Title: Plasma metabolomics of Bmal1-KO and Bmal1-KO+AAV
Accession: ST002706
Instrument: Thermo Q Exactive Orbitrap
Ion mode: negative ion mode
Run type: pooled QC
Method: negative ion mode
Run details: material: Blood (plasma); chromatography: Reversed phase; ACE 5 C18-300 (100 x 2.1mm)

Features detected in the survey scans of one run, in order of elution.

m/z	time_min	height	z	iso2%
85.029	0.04	4.6e4	-	-
113.926	0.05	1.4e5	-	-
290.853	0.05	8.8e4	-	-
78.918	0.05	5.2e4	-	-
147.926	0.05	3.4e4	-	-
195.906	0.05	2.1e4	-	-
159.947	0.06	1.7e5	-	-
173.118	0.06	1.7e5	-	-
600.126	0.06	1.7e5	-	-
465.304	0.06	1.6e5	1	-
176.817	0.06	1.5e5	-	-
269.131	0.06	1.4e5	-	-
824.544	0.06	1.3e5	1	-
579.389	0.06	1.3e5	-	-
184.916	0.06	1.2e5	-	-
131.071	0.06	1.2e5	-	-
157.087	0.06	1.1e5	-	-
123.902	0.06	1.1e5	-	-
90.933	0.06	1.0e5	-	-
159.887	0.06	1.0e5	-	-
143.071	0.06	9.8e4	-	-
850.559	0.06	9.1e4	-	-
157.931	0.06	9.0e4	-	-
171.103	0.06	8.8e4	-	-
965.331	0.06	8.7e4	-	-
778.560	0.06	8.6e4	1	-
800.545	0.06	8.1e4	-	-
161.884	0.06	7.4e4	-	-
223.798	0.06	7.1e4	-	-
885.549	0.06	7.1e4	1	-
159.102	0.06	6.8e4	-	-
878.591	0.06	6.6e4	-	-
187.134	0.06	6.0e4	-	-
861.549	0.06	5.7e4	-	-
125.900	0.06	5.1e4	-	-
185.118	0.06	5.0e4	-	-
173.082	0.06	4.3e4	-	-
204.936	0.06	4.3e4	-	-
159.066	0.06	3.6e4	-	-
179.056	0.06	3.4e4	-	-
157.050	0.06	3.1e4	-	-
201.113	0.06	2.6e4	-	-
175.942	0.06	2.5e4	-	-
199.134	0.06	2.4e4	-	-
894.548	0.06	9.6e4	-	-
140.986	0.06	9.0e4	-	-
108.935	0.06	6.6e4	-	-
239.903	0.06	4.8e4	-	-
92.928	0.06	3.7e4	-	-
110.934	0.06	3.6e4	-	-
210.884	0.06	3.6e4	-	-
271.924	0.06	3.2e4	-	-
201.921	0.06	3.1e4	-	-
275.905	0.06	2.4e4	-	-
248.960	0.07	1.6e5	-	-
98.906	0.07	1.4e5	-	-
100.904	0.07	8.4e4	-	-
397.108	0.07	7.7e4	-	-
92.007	0.07	6.3e4	-	-
230.955	0.07	6.2e4	-	-
142.897	0.07	3.9e4	-	-
193.926	0.07	3.5e4	-	-
381.113	0.07	3.5e4	-	-
163.040	0.07	2.8e4	-	-
201.943	0.07	2.4e4	-	-
92.919	0.07	1.4e5	-	-
299.918	0.07	1.4e5	-	-
145.931	0.07	1.3e5	-	-
172.958	0.07	1.3e5	-	-
178.904	0.07	1.3e5	-	-
138.860	0.07	1.2e5	-	-
153.900	0.07	1.1e5	-	-
248.887	0.07	1.1e5	-	-
300.832	0.07	8.6e4	-	-
130.875	0.07	7.3e4	-	-
256.920	0.07	7.3e4	-	-
540.821	0.07	6.4e4	-	-
199.887	0.07	6.2e4	-	-
205.935	0.07	6.0e4	-	-
83.024	0.07	5.6e4	-	-
257.918	0.07	5.4e4	-	-
196.884	0.07	4.7e4	-	-
371.848	0.07	4.7e4	-	-
229.937	0.07	4.6e4	-	-
276.914	0.07	4.0e4	-	-
388.873	0.07	3.9e4	-	-
179.903	0.07	3.6e4	-	-
348.858	0.07	3.6e4	-	-
152.925	0.07	3.5e4	-	-
109.040	0.07	3.4e4	-	-
230.882	0.07	3.4e4	-	-
161.926	0.07	3.3e4	-	-
238.932	0.07	3.2e4	-	-
94.917	0.07	3.2e4	-	-
137.910	0.07	3.0e4	-	-
378.851	0.07	3.0e4	-	-
325.833	0.07	2.9e4	-	-
406.847	0.07	2.9e4	-	-
376.886	0.07	2.7e4	-	-
324.907	0.07	2.6e4	-	-
102.019	0.07	2.5e4	-	-
325.906	0.07	2.5e4	-	-
162.077	0.07	2.2e4	-	-
386.840	0.07	1.7e5	-	-
482.789	0.07	1.5e5	-	-
291.083	0.07	1.4e5	-	-
424.783	0.07	1.4e5	-	-
194.905	0.07	1.3e5	-	-
100.004	0.07	1.3e5	-	-
316.870	0.07	1.2e5	1	-
404.845	0.07	1.1e5	-	-
100.953	0.07	1.1e5	-	-
88.003	0.07	1.0e5	-	-
72.992	0.07	1.0e5	-	-
250.858	0.07	9.8e4	-	-
196.921	0.07	9.8e4	-	-
328.827	0.07	9.0e4	-	-
260.863	0.07	9.0e4	-	-
410.789	0.07	9.0e4	-	-
278.853	0.07	8.3e4	-	-
252.829	0.07	7.9e4	-	-
406.790	0.07	7.8e4	-	-
304.909	0.07	7.7e4	-	-
162.933	0.07	7.7e4	-	-
312.859	0.07	7.5e4	-	-
187.929	0.07	7.4e4	-	-
421.796	0.07	7.1e4	-	-
241.911	0.07	7.1e4	-	-
622.706	0.07	6.3e4	-	-
143.939	0.07	6.1e4	-	-
340.855	0.07	6.1e4	-	-
347.003	0.07	5.9e4	-	-
325.853	0.07	5.5e4	-	-
556.718	0.07	5.4e4	-	-
238.915	0.07	5.3e4	-	-
204.945	0.07	5.3e4	-	-
87.925	0.07	5.3e4	-	-
484.790	0.07	5.1e4	-	-
466.817	0.07	5.0e4	-	-
150.916	0.07	4.9e4	-	-
235.908	0.07	4.9e4	-	-
149.937	0.07	4.8e4	-	-
349.866	0.07	4.7e4	-	-
185.948	0.07	4.3e4	-	-
103.949	0.07	4.3e4	-	-
266.874	0.07	4.1e4	-	-
311.862	0.07	4.1e4	-	-
250.907	0.07	4.0e4	-	-
334.880	0.07	4.0e4	-	-
330.846	0.07	3.9e4	-	-
407.790	0.07	3.8e4	-	-
303.861	0.07	3.8e4	-	-
101.951	0.07	3.6e4	-	-
319.876	0.07	3.4e4	-	-
353.848	0.07	3.2e4	-	-
218.868	0.07	3.2e4	-	-
201.932	0.07	3.2e4	-	-
324.834	0.07	2.9e4	-	-
174.934	0.07	2.8e4	-	-
123.946	0.07	2.7e4	-	-
447.813	0.07	2.6e4	-	-
242.908	0.07	2.6e4	-	-
374.855	0.07	2.6e4	-	-
338.839	0.07	2.5e4	-	-
470.838	0.07	2.3e4	-	-
388.841	0.07	2.1e4	-	-
105.936	0.07	2.1e4	-	-
212.916	0.08	1.5e5	-	-
188.913	0.08	1.3e5	-	-
232.903	0.08	1.2e5	-	-
362.875	0.08	1.1e5	1	-
196.894	0.08	5.9e4	-	-
352.853	0.08	3.8e4	-	-
278.901	0.08	2.8e4	-	-
318.893	0.08	2.0e4	-	-
268.918	0.08	2.2e4	-	-
129.056	0.09	1.5e5	1	-
173.926	0.09	1.4e5	-	-
115.921	0.09	1.1e5	-	-
99.925	0.09	7.5e4	-	-
220.939	0.09	7.3e4	-	-
254.921	0.09	4.2e4	-	-
128.035	0.09	4.2e4	-	-
171.910	0.09	3.8e4	-	-
218.923	0.09	3.6e4	-	-
117.929	0.09	3.1e4	-	-
202.928	0.09	1.9e4	-	-
114.019	0.10	4.6e4	-	-
141.019	0.10	3.5e4	-	-
178.949	0.10	2.8e4	-	-
219.007	0.10	2.7e4	-	-
159.030	0.10	4.0e4	-	-
111.020	0.10	3.4e4	-	-
127.040	0.10	2.9e4	-	-
129.976	0.11	8.1e4	-	-
163.025	0.12	2.4e4	-	-
83.036	0.13	2.6e4	-	-
205.035	0.13	2.7e4	-	-
71.013	0.13	2.1e4	-	-
89.991	0.14	7.3e4	-	-
177.040	0.14	2.2e4	-	-
207.051	0.15	1.1e5	-	-
99.008	0.15	7.3e4	1	-
116.035	0.16	2.2e4	-	-
100.985	0.20	5.0e4	-	-
197.963	0.21	3.8e4	-	-
156.975	0.22	3.8e4	-	-
123.009	0.22	2.9e4	-	-
312.942	0.23	2.2e4	-	-
310.931	0.23	3.8e4	-	-
116.983	0.23	3.0e4	-	-
384.935	0.23	2.9e4	-	-
93.007	0.24	2.9e4	-	-
149.024	0.24	2.1e4	-	-
92.006	0.25	5.5e4	-	-
90.027	0.25	4.5e4	-	-
127.015	0.25	2.6e4	-	-
122.025	0.26	2.5e4	-	-
119.947	0.28	2.3e4	-	-
96.960	0.28	1.2e5	-	-
72.992	0.29	5.2e4	-	-
84.990	0.31	3.6e4	-	-
452.922	0.34	1.8e4	-	-
72.992	0.34	4.8e4	-	-
90.027	0.38	4.3e4	-	-
146.983	0.38	2.5e4	-	-
89.991	0.40	6.5e4	-	-
92.006	0.40	5.1e4	-	-
80.974	0.40	4.9e4	-	-
154.996	0.40	3.0e4	-	-
142.996	0.41	3.7e4	-	-
92.006	0.42	4.9e4	-	-
96.969	0.43	1.4e5	-	-
92.006	0.46	5.8e4	-	-
164.957	0.47	3.9e4	-	-
248.960	0.47	1.5e5	-	-
316.947	0.47	6.5e4	-	-
174.002	0.48	3.0e4	-	-
424.920	0.51	1.9e4	-	-
102.956	0.52	1.5e5	-	-
89.991	0.52	7.7e4	-	-
104.954	0.52	5.5e4	-	-
92.006	0.52	5.3e4	-	-
238.931	0.53	2.4e4	-	-
90.992	0.53	3.4e4	-	-
378.918	0.53	2.6e4	-	-
126.881	0.55	9.3e4	-	-
172.868	0.55	6.9e4	-	-
128.878	0.55	4.8e4	-	-
136.910	0.55	3.6e4	-	-
200.965	0.56	1.7e5	-	-
215.868	0.56	8.4e4	-	-
125.873	0.56	7.5e4	-	-
217.865	0.56	5.7e4	-	-
127.870	0.56	4.6e4	-	-
178.725	0.56	3.7e4	-	-
187.873	0.56	3.6e4	-	-
165.844	0.56	2.3e4	-	-
177.845	0.56	2.3e4	-	-
258.961	0.56	2.1e4	-	-
76.981	0.56	1.9e4	-	-
199.805	0.57	1.5e5	-	-
209.833	0.57	9.4e4	-	-
179.226	0.57	5.0e4	-	-
201.802	0.57	3.4e4	-	-
178.733	0.57	2.6e4	-	-
158.846	0.57	2.5e4	-	-
203.844	0.57	2.2e4	-	-
192.993	0.57	2.2e4	-	-
189.870	0.57	2.2e4	-	-
366.909	0.57	1.1e5	-	-
161.850	0.57	7.5e4	-	-
163.847	0.57	7.4e4	-	-
208.941	0.57	5.0e4	-	-
286.957	0.57	4.3e4	-	-
184.934	0.57	2.4e4	-	-
176.998	0.57	1.3e5	-	-
194.989	0.57	1.3e5	-	-
190.976	0.57	9.6e4	-	-
229.959	0.57	8.7e4	1	-
200.933	0.57	3.3e4	-	-
184.943	0.57	3.2e4	-	-
193.993	0.57	3.0e4	-	-
434.898	0.57	2.6e4	-	-
406.903	0.57	2.1e4	-	-
298.937	0.58	1.5e5	-	-
204.993	0.58	1.5e5	-	-
140.954	0.58	1.2e5	-	-
162.983	0.58	1.2e5	-	-
326.931	0.58	1.1e5	-	-
222.984	0.58	1.1e5	-	-
164.836	0.58	1.1e5	-	-
374.931	0.58	9.6e4	-	-
422.913	0.58	8.1e4	-	-
254.976	0.58	6.5e4	-	-
402.926	0.58	6.5e4	-	-
394.918	0.58	6.1e4	-	-
270.941	0.58	5.4e4	-	-
376.906	0.58	5.3e4	-	-
428.925	0.58	5.3e4	-	-
94.992	0.58	5.1e4	-	-
242.933	0.58	5.0e4	-	-
295.904	0.58	5.0e4	-	-
354.926	0.58	4.8e4	-	-
278.950	0.58	4.1e4	-	-
372.936	0.58	4.0e4	-	-
152.962	0.58	4.0e4	-	-
400.931	0.58	3.6e4	-	-
324.910	0.58	3.6e4	-	-
148.984	0.58	3.5e4	-	-
444.894	0.58	3.4e4	-	-
195.968	0.58	3.3e4	-	-
506.916	0.58	3.1e4	-	-
330.907	0.58	2.8e4	-	-
146.951	0.58	2.6e4	-	-
442.919	0.58	2.6e4	-	-
264.974	0.58	2.5e4	-	-
426.891	0.58	2.4e4	-	-
235.003	0.58	2.3e4	-	-
350.912	0.58	2.1e4	-	-
460.910	0.58	1.9e4	-	-
260.944	0.58	1.9e4	-	-
182.954	0.58	1.5e5	-	-
190.941	0.58	1.2e5	-	-
182.967	0.58	1.1e5	-	-
338.915	0.58	9.9e4	-	-
192.956	0.58	6.3e4	-	-
220.988	0.58	5.2e4	-	-
176.979	0.58	4.8e4	-	-
226.980	0.58	4.7e4	-	-
148.967	0.58	4.6e4	-	-
316.933	0.58	3.2e4	-	-
346.937	0.58	3.1e4	-	-
221.988	0.58	3.0e4	-	-
216.954	0.58	3.0e4	-	-
384.887	0.58	2.9e4	-	-
416.899	0.58	2.5e4	-	-
344.941	0.58	2.4e4	-	-
166.977	0.58	2.3e4	-	-
348.910	0.58	2.2e4	-	-
324.942	0.58	5.1e4	-	-
298.922	0.58	3.4e4	-	-
314.953	0.58	2.5e4	-	-
356.892	0.58	1.9e4	-	-
368.915	0.59	1.2e5	-	-
340.919	0.59	6.2e4	-	-
300.931	0.59	5.3e4	-	-
408.906	0.59	3.9e4	-	-
436.902	0.59	2.6e4	-	-
264.963	0.60	1.7e5	-	-
336.934	0.60	1.3e5	-	-
278.902	0.60	1.0e5	-	-
348.930	0.60	8.9e4	-	-
396.913	0.60	7.2e4	-	-
172.830	0.60	6.6e4	-	-
320.933	0.60	6.4e4	-	-
292.958	0.60	5.9e4	-	-
312.913	0.60	5.5e4	-	-
314.920	0.60	2.6e4	-	-
268.947	0.60	1.6e5	-	-
184.962	0.60	1.5e5	-	-
170.833	0.60	9.4e4	-	-
244.929	0.60	5.5e4	-	-
318.893	0.60	4.1e4	-	-
296.913	0.60	3.9e4	-	-
438.896	0.60	3.7e4	-	-
376.925	0.60	3.3e4	-	-
328.883	0.60	2.9e4	-	-
398.907	0.60	2.7e4	-	-
346.889	0.60	2.4e4	-	-
458.887	0.60	2.4e4	-	-
410.900	0.60	1.1e5	-	-
236.968	0.60	1.0e5	-	-
350.887	0.60	8.4e4	-	-
250.907	0.60	8.2e4	-	-
382.905	0.60	6.5e4	-	-
377.881	0.60	5.1e4	-	-
466.857	0.60	4.4e4	-	-
268.918	0.60	4.4e4	-	-
284.918	0.60	3.9e4	-	-
375.883	0.60	2.5e4	-	-
182.946	0.60	2.5e4	-	-
576.825	0.60	2.3e4	-	-
492.864	0.60	2.2e4	-	-
296.933	0.60	2.0e4	-	-
342.915	0.61	1.7e5	-	-
172.941	0.61	1.0e5	-	-
274.932	0.61	7.8e4	-	-
244.902	0.61	7.5e4	-	-
400.854	0.61	7.1e4	-	-
440.857	0.61	4.6e4	-	-
446.873	0.61	4.4e4	-	-
454.866	0.61	3.5e4	-	-
265.964	0.61	3.3e4	-	-
538.830	0.61	2.6e4	-	-
78.977	0.61	2.6e4	-	-
430.890	0.61	2.5e4	-	-
246.937	0.61	2.5e4	-	-
193.035	0.61	2.4e4	-	-
417.829	0.61	2.3e4	-	-
